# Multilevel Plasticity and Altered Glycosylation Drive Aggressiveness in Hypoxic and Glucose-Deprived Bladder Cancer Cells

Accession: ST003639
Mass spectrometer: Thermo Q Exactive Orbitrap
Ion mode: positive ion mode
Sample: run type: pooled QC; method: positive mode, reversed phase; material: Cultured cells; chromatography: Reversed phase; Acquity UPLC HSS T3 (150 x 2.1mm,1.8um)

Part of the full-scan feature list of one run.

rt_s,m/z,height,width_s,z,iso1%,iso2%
662,595.490,3.1e5,306,-,-,-
662,613.537,2.5e5,306,-,-,-
662,525.506,2.2e5,306,-,-,-
662,464.425,1.4e5,290,-,-,-
662,492.456,1.2e5,243,-,-,-
662,545.529,1.1e5,298,-,-,-
662,533.528,1.1e5,215,-,-,-
662,490.441,1.1e5,175,-,-,-
662,116.053,1.0e5,197,-,-,-
662,486.504,9.1e4,209,-,-,-
662,485.491,8.0e4,118,-,-,-
662,595.547,7.5e4,16,-,-,-
662,371.315,6.4e4,19,-,-,-
662,125.060,5.3e4,15,-,-,-
662,134.060,5.1e4,15,-,-,-
663,134.064,3.5e5,353,-,-,-
663,535.490,3.3e5,307,-,-,-
663,609.505,3.3e5,307,-,-,-
663,170.096,2.5e5,321,-,-,-
663,584.493,2.0e5,305,-,-,-
663,623.520,1.9e5,306,-,-,-
663,772.582,1.9e5,252,-,-,-
663,612.524,1.9e5,305,-,-,-
663,612.161,1.5e5,12,-,-,-
663,559.544,1.4e5,303,-,-,-
663,549.560,1.2e5,275,-,-,-
663,123.055,1.1e5,75,-,-,-
663,452.425,8.7e4,297,-,-,-
663,159.157,8.1e4,277,-,-,-
663,1001.701,7.8e4,55,1,85,-
663,130.151,6.8e4,17,-,-,-
663,585.561,6.7e4,25,-,-,-
663,555.513,6.5e4,15,-,-,-
663,621.545,6.3e4,47,-,-,-
663,117.095,6.3e4,12,-,-,-
663,579.514,5.5e4,8,-,-,-
663,130.164,5.2e4,19,-,-,-
663,644.542,5.1e4,21,-,-,-
665,150.043,6.8e4,16,-,-,-
665,605.474,6.0e4,43,-,-,-
665,149.074,5.8e4,8,-,-,-
665,597.546,5.4e4,11,-,-,-
666,590.541,2.4e5,307,-,-,-
666,136.003,1.8e5,65,-,-,-
666,545.474,1.4e5,271,-,-,-
666,533.474,1.0e5,123,-,-,-
666,500.425,8.3e4,309,-,-,-
666,172.152,7.2e4,494,-,-,-
666,548.548,7.1e4,271,-,-,-
666,450.409,6.5e4,76,-,-,-
666,511.505,5.9e4,39,-,-,-
666,514.441,5.7e4,81,-,-,-
667,572.494,2.4e5,310,-,-,-
667,569.474,1.7e5,306,-,-,-
667,478.441,1.3e5,196,-,-,-
667,961.708,1.0e5,84,-,-,-
667,581.529,9.0e4,310,-,-,-
667,622.508,8.4e4,278,-,-,-
667,135.013,7.3e4,16,-,-,-
667,130.167,6.9e4,37,-,-,-
667,116.071,6.5e4,41,-,-,-
669,598.509,3.2e5,307,-,-,-
669,557.474,1.7e5,310,1,48,-
669,610.508,1.4e5,306,-,-,-
669,635.520,1.1e5,302,-,-,-
669,627.552,7.1e4,75,-,-,-
669,570.529,6.6e4,103,-,-,-
669,150.031,6.3e4,15,-,-,-
669,651.552,5.8e4,51,-,-,-
669,148.025,5.6e4,28,-,-,-
669,171.099,5.5e4,24,-,-,-
669,351.271,5.0e4,19,-,-,-
670,548.494,2.0e5,309,-,-,-
670,593.474,8.6e4,305,-,-,-
670,521.474,8.2e4,287,-,-,-
671,766.571,3.9e5,185,-,-,-
671,606.527,1.2e5,310,-,-,-
671,474.409,9.9e4,168,-,-,-
671,530.472,8.5e4,102,-,-,-
671,174.091,8.0e4,20,-,-,-
671,639.551,7.9e4,154,-,-,-
671,151.037,6.8e4,99,-,-,-
671,507.476,6.4e4,33,-,-,-
671,454.440,6.1e4,20,-,-,-
671,731.539,5.8e4,9,-,-,-
673,245.136,9.4e4,9,-,-,-
673,552.571,6.8e4,35,-,-,-
673,500.519,5.6e4,29,-,-,-
674,576.572,6.6e4,56,-,-,-
674,544.488,6.5e4,144,-,-,-
674,633.544,5.4e4,9,-,-,-
675,526.510,8.9e4,307,-,-,-
675,557.528,8.9e4,303,-,-,-
675,701.557,7.5e4,99,-,-,-
675,148.112,6.1e4,202,-,-,-
675,562.561,5.7e4,7,-,-,-
675,491.444,5.5e4,17,-,-,-
675,128.143,4.6e4,12,-,-,-
677,560.494,2.3e5,307,-,-,-
677,621.505,1.7e5,306,-,-,-
677,625.536,1.6e5,302,-,-,-
677,596.493,1.4e5,251,-,-,-
677,466.441,1.0e5,226,-,-,-
677,214.016,7.0e4,95,-,-,-
677,546.478,5.9e4,33,-,-,-
677,636.574,5.8e4,19,-,-,-
677,647.519,5.6e4,48,-,-,-
677,835.601,5.5e4,25,-,-,-
677,754.533,5.4e4,39,-,-,-
678,552.525,3.0e5,309,-,-,-
678,538.509,1.9e5,149,-,-,-
678,523.490,1.3e5,219,-,-,-
678,581.474,1.2e5,309,-,-,-
678,619.489,9.0e4,305,-,-,-
678,136.034,8.8e4,19,-,-,-
678,176.135,8.4e4,399,-,-,-
678,605.530,7.8e4,41,-,-,-
678,1017.675,7.2e4,37,-,-,-
678,174.091,6.6e4,16,-,-,-
678,206.100,6.4e4,265,-,-,-
678,512.475,6.2e4,15,-,-,-
678,579.513,5.3e4,12,-,-,-
678,138.091,5.2e4,27,-,-,-
678,125.090,4.7e4,19,-,-,-
679,582.528,1.2e5,275,-,-,-
679,174.168,1.1e5,332,-,-,-
679,649.535,6.5e4,299,-,-,-
679,597.546,5.7e4,32,-,-,-
679,521.528,5.7e4,32,-,-,-
679,558.503,4.6e4,8,-,-,-
679,86.061,4.5e4,9,-,-,-
681,493.460,5.2e4,12,-,-,-
682,547.544,1.7e5,306,-,-,-
682,121.065,6.1e4,32,-,-,-
682,175.081,5.8e4,52,-,-,-
683,150.043,6.2e4,15,-,-,-
683,174.136,5.6e4,9,-,-,-
683,617.530,5.2e4,13,-,-,-
685,555.513,6.0e4,13,-,-,-
685,137.059,4.9e4,7,-,-,-
686,109.011,1.7e5,309,-,-,-
686,535.544,1.4e5,295,1,43,-
686,159.065,6.5e4,32,-,-,-
686,134.060,6.1e4,32,-,-,-
686,371.315,5.9e4,27,-,-,-
686,770.601,5.0e4,20,-,-,-
687,626.539,6.8e4,266,-,-,-
687,759.220,5.9e4,71,-,-,-
687,585.561,5.6e4,7,-,-,-
687,477.429,5.4e4,31,-,-,-
687,719.576,4.8e4,7,-,-,-
687,210.041,4.5e4,13,-,-,-
689,582.478,5.7e4,8,-,-,-
689,196.025,5.0e4,8,-,-,-
690,190.126,1.7e5,340,-,-,-
690,429.373,8.2e4,8,-,-,-
690,250.988,7.6e4,24,-,-,-
691,447.347,1.0e5,21,-,-,-
691,570.478,7.2e4,60,-,-,-
691,103.095,6.1e4,76,-,-,-
691,562.562,5.6e4,37,-,-,-
691,228.232,5.4e4,24,-,-,-
691,590.585,5.3e4,24,-,-,-
691,509.473,5.2e4,29,-,-,-
693,767.575,1.7e5,187,-,-,-
693,188.958,1.1e5,211,-,-,-
693,174.092,7.7e4,77,-,-,-
693,910.234,6.1e4,118,-,-,-
693,150.043,5.6e4,9,-,-,-
693,136.982,5.0e4,12,-,-,-
693,161.132,4.7e4,15,-,-,-
694,249.185,1.1e5,7,-,-,-
694,105.070,5.7e4,12,-,-,-
695,136.038,2.8e5,35,-,-,-
695,444.404,2.3e5,12,1,31,-
695,136.003,1.8e5,15,-,-,-
695,356.279,8.7e4,9,-,-,-
695,153.127,5.6e4,8,-,-,-
697,630.527,6.8e4,273,-,-,-
697,568.478,6.7e4,7,-,-,-
697,240.180,6.0e4,126,-,-,-
697,81.018,5.6e4,20,-,-,-
697,130.120,5.5e4,47,-,-,-
698,190.957,8.9e4,233,-,-,-
698,592.513,4.8e4,13,-,-,-
699,536.494,1.3e5,179,-,-,-
699,591.515,5.4e4,11,-,-,-
699,574.560,5.2e4,36,-,-,-
699,607.546,5.1e4,12,-,-,-
699,283.175,4.9e4,9,-,-,-
701,175.015,9.3e4,5,-,-,-
701,686.178,6.1e4,9,-,-,-
701,335.221,4.3e4,7,-,-,-
702,336.326,2.9e5,5,-,-,-
702,159.065,5.3e4,12,-,-,-
702,90.075,5.0e4,39,-,-,-
702,456.456,4.6e4,13,-,-,-
702,121.966,4.5e4,9,-,-,-
703,909.234,6.7e4,262,-,-,-
705,136.007,1.6e5,20,-,-,-
705,377.268,6.1e4,7,-,-,-
705,150.043,5.9e4,9,-,-,-
705,544.487,5.2e4,7,-,-,-
705,537.536,4.6e4,9,-,-,-
706,254.211,8.8e4,5,-,-,-
706,454.440,5.1e4,16,-,-,-
706,438.379,4.9e4,16,-,-,-
707,144.175,1.4e5,364,-,-,-
707,138.091,4.5e4,12,-,-,-
709,136.039,2.2e5,16,-,-,-
709,188.143,8.9e4,341,-,-,-
709,511.506,4.9e4,20,-,-,-
710,136.005,2.8e5,20,-,-,-
710,174.120,5.7e4,69,-,-,-
710,186.222,5.2e4,33,-,-,-
710,150.032,5.1e4,11,-,-,-
711,245.136,6.4e4,19,-,-,-
711,174.189,5.8e4,7,-,-,-
711,117.136,4.6e4,19,-,-,-
711,105.954,4.5e4,12,-,-,-
714,684.201,3.2e5,131,1,63,46
714,160.079,1.0e5,194,-,-,-
714,764.556,6.8e4,73,-,-,-
714,579.514,6.4e4,60,-,-,-
714,605.531,6.3e4,48,-,-,-
714,110.072,4.8e4,13,-,-,-
714,143.106,4.6e4,17,-,-,-
715,488.425,1.0e5,279,-,-,-
715,112.051,8.9e4,306,-,-,-
715,550.563,3.9e4,12,-,-,-
717,440.352,9.5e4,5,-,-,-
717,545.398,8.0e4,5,-,-,-
717,171.099,4.8e4,16,-,-,-
717,465.429,3.7e4,12,-,-,-
718,136.007,1.6e5,12,-,-,-
718,807.570,1.4e5,107,-,-,-
718,136.034,1.2e5,37,-,-,-
718,636.573,6.2e4,43,-,-,-
718,103.095,5.2e4,17,-,-,-
719,256.227,8.4e4,5,-,-,-
719,254.211,7.1e4,5,-,-,-
721,150.043,7.0e4,16,-,-,-
721,90.092,5.1e4,56,-,-,-
721,582.478,4.8e4,21,-,-,-
721,317.115,4.7e4,29,-,-,-
721,131.069,4.2e4,11,-,-,-
721,498.410,4.0e4,13,-,-,-
722,196.025,4.9e4,23,-,-,-
722,199.169,4.6e4,7,-,-,-
723,567.514,5.9e4,23,-,-,-
723,196.126,4.9e4,40,-,-,-
725,174.190,5.1e4,9,-,-,-
725,529.500,4.5e4,16,-,-,-
726,539.163,1.1e5,27,-,-,-
726,150.086,6.4e4,210,-,-,-
726,125.060,5.3e4,12,-,-,-
726,129.110,5.1e4,31,-,-,-
727,150.043,6.3e4,7,-,-,-
727,130.164,5.7e4,53,-,-,-
727,174.136,5.5e4,28,-,-,-
727,195.065,5.2e4,49,-,-,-
727,220.182,4.2e4,5,-,-,-
729,139.075,7.3e4,247,-,-,-
729,103.095,5.8e4,25,-,-,-
729,149.074,4.9e4,23,-,-,-
730,687.201,6.7e4,81,-,-,-
730,795.605,5.8e4,28,-,-,-
730,282.221,5.3e4,9,-,-,-
730,128.143,4.4e4,60,-,-,-
730,780.549,4.4e4,19,-,-,-
731,538.162,3.0e5,28,-,-,-
731,516.426,8.2e4,11,-,-,-
731,161.096,6.4e4,74,-,-,-
731,198.185,4.6e4,17,-,-,-
733,806.566,2.8e5,114,-,-,-
733,757.554,5.7e4,15,-,-,-
733,507.476,5.4e4,39,-,-,-
734,534.457,8.1e4,246,-,-,-
734,150.043,5.2e4,9,-,-,-
735,143.106,4.8e4,11,-,-,-
735,116.071,4.6e4,25,-,-,-
735,242.284,4.5e4,13,-,-,-
735,117.069,4.3e4,9,-,-,-
735,137.132,4.3e4,24,-,-,-
737,477.428,5.6e4,16,-,-,-
737,186.222,4.9e4,48,-,-,-
738,585.561,6.6e4,69,-,-,-
739,835.237,5.8e4,91,-,-,-
741,908.233,8.1e4,301,-,-,-
741,150.043,6.0e4,16,-,-,-
742,596.543,2.0e5,282,-,-,-
742,832.582,1.8e5,111,-,-,-
742,127.062,5.0e4,21,-,-,-
743,792.587,3.0e5,241,1,49,-
743,608.543,2.1e5,306,-,-,-
743,634.558,1.7e5,283,-,-,-
743,584.543,1.4e5,298,-,-,-
743,561.559,1.4e5,295,1,44,-
743,756.551,9.5e4,191,-,-,-
743,599.562,7.7e4,267,-,-,-
743,627.552,6.5e4,75,-,-,-
743,769.590,6.4e4,116,-,-,-
743,560.547,6.3e4,174,-,-,-
743,647.520,5.8e4,63,-,-,-
743,818.603,5.6e4,9,-,-,-
743,633.544,5.5e4,35,-,-,-
743,171.099,5.4e4,20,-,-,-
743,605.474,5.3e4,66,-,-,-
743,283.175,5.1e4,41,-,-,-
743,148.025,5.0e4,13,-,-,-
743,651.551,5.0e4,27,-,-,-
743,567.513,4.8e4,9,-,-,-
743,454.440,4.7e4,21,-,-,-
743,574.560,4.6e4,9,-,-,-
743,550.562,4.6e4,16,-,-,-
743,223.096,4.1e4,11,-,-,-
745,139.081,1.7e5,297,-,-,-
745,594.528,1.3e5,303,-,-,-
745,572.543,1.1e5,297,-,-,-
745,633.504,8.0e4,274,-,-,-
745,555.513,6.6e4,9,-,-,-
745,431.352,6.3e4,29,-,-,-
745,85.085,5.4e4,28,-,-,-
745,770.601,5.4e4,11,-,-,-
745,814.628,5.2e4,41,-,-,-
745,155.107,4.8e4,15,-,-,-
745,198.185,4.5e4,15,-,-,-
746,833.585,9.3e4,126,-,-,-
746,177.102,6.9e4,266,-,-,-
746,91.055,4.4e4,12,-,-,-
747,136.039,2.9e5,21,-,-,-
747,273.167,1.7e5,43,-,-,-
747,147.092,9.3e4,344,-,-,-
747,128.082,5.9e4,87,-,-,-
747,302.144,5.2e4,13,-,-,-
749,350.341,1.4e5,8,-,-,-
749,428.267,6.1e4,11,-,-,-
749,105.954,4.2e4,9,-,-,-
750,308.279,6.6e4,118,-,-,-
750,617.530,5.8e4,51,-,-,-
750,504.323,4.8e4,5,-,-,-
750,550.534,4.2e4,8,-,-,-
751,598.559,2.0e5,275,-,-,-
751,623.559,7.1e4,93,-,-,-
751,450.409,5.6e4,8,-,-,-
751,189.110,5.2e4,32,-,-,-
751,125.071,4.7e4,8,-,-,-
753,174.067,5.7e4,27,-,-,-
753,447.347,5.6e4,24,-,-,-
753,110.072,5.1e4,29,-,-,-
754,548.519,6.1e4,35,-,-,-
754,150.043,5.9e4,20,-,-,-
754,139.988,5.1e4,90,-,-,-
754,174.136,5.0e4,9,-,-,-
754,344.228,4.5e4,17,-,-,-
755,803.540,2.9e5,5,1,56,-
755,464.373,2.4e5,8,-,-,-
755,391.081,1.6e5,5,-,-,-
755,397.292,1.6e5,7,-,-,-
755,519.438,1.6e5,123,-,-,-
755,528.354,1.5e5,7,-,-,-
755,482.405,5.7e4,114,-,-,-
755,178.159,5.4e4,112,-,-,-
757,261.148,3.2e5,7,-,-,-
757,239.149,2.9e5,324,-,-,-
757,798.585,1.8e5,5,-,-,-
757,490.388,1.3e5,5,-,-,-
757,436.342,1.3e5,5,-,-,-
757,134.060,8.8e4,17,-,-,-
758,130.164,5.5e4,25,-,-,-
759,136.032,3.5e5,9,-,-,-
759,566.585,8.2e4,275,-,-,-
759,171.099,4.9e4,39,-,-,-
761,425.304,1.1e5,12,-,-,-
761,450.408,6.0e4,11,-,-,-
761,171.138,5.5e4,33,-,-,-
761,997.750,5.1e4,21,-,-,-
761,127.062,5.0e4,21,-,-,-
762,388.342,2.1e5,7,-,-,-
762,259.190,8.7e4,7,-,-,-
762,564.570,7.9e4,281,-,-,-
762,687.200,4.8e4,13,-,-,-
762,592.513,4.0e4,9,-,-,-
763,214.126,5.8e4,71,-,-,-
765,124.076,5.6e4,13,-,-,-
765,121.065,5.2e4,59,-,-,-
765,229.199,4.8e4,7,-,-,-
766,86.097,7.1e4,76,-,-,-
766,174.091,5.6e4,5,-,-,-
766,133.101,4.6e4,12,-,-,-
767,613.181,1.2e5,55,-,-,-
767,552.569,7.4e4,247,-,-,-
767,216.175,7.1e4,190,-,-,-
767,214.016,5.6e4,83,-,-,-
767,174.120,5.6e4,21,-,-,-
767,174.189,4.8e4,35,-,-,-
767,507.475,4.6e4,9,-,-,-
767,647.519,4.6e4,9,-,-,-
767,456.456,4.2e4,13,-,-,-
769,586.558,1.2e5,303,-,-,-
